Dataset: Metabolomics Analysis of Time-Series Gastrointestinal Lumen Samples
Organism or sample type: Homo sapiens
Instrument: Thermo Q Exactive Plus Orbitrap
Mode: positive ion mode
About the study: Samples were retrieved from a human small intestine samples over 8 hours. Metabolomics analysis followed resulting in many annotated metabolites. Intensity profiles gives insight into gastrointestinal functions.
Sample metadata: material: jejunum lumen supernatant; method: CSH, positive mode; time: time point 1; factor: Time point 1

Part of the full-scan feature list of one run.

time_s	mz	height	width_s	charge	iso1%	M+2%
7	432.2395	8.2e4	4	-	-	-
8	214.1467	4.8e5	6	-	-	-
8	214.0679	1.4e5	3	-	-	-
8	158.0354	8.6e4	7	-	-	-
9	214.0371	2.2e5	9	-	-	-
9	215.1058	7.9e4	5	-	-	-
11	182.9857	7.8e4	4	-	-	-
12	214.1177	9.0e4	8	-	-	-
13	214.0307	3.9e5	14	1	13	-
15	214.1481	4.6e5	30	-	-	-
16	198.1773	2.3e5	2	-	-	-
16	213.2286	1.2e5	18	-	-	-
17	214.0680	1.2e5	6	-	-	-
19	214.1444	2.7e5	3	-	-	-
21	197.1683	8.8e4	20	-	-	-
21	198.1774	2.3e5	5	-	-	-
22	196.1840	7.7e4	8	-	-	-
22	225.2100	1.8e5	2	-	-	-
22	159.0273	7.7e4	8	-	-	-
23	211.1943	9.0e4	2	-	-	-
23	268.1514	3.9e5	1	-	-	-
23	144.0661	3.8e5	1	-	-	-
23	223.0934	3.5e5	2	-	-	-
23	388.1832	2.9e5	2	-	-	-
23	423.0655	8.8e4	2	-	-	-
23	265.0243	8.5e4	3	-	-	-
24	355.1036	4.0e5	2	-	-	-
24	163.0395	3.5e5	2	-	-	-
24	132.0773	3.4e5	2	-	-	-
24	369.1194	2.5e5	2	-	-	-
24	177.0552	2.3e5	2	-	-	-
24	182.0821	2.1e5	3	-	-	-
24	254.1612	1.4e5	1	-	-	-
24	465.2393	1.4e5	1	-	-	-
24	293.1145	1.3e5	2	-	-	-
24	343.3332	1.2e5	3	-	-	-
24	325.1141	1.2e5	2	-	-	-
24	511.3109	1.1e5	2	-	-	-
24	298.1872	1.0e5	1	-	-	-
24	137.0463	1.0e5	3	-	-	-
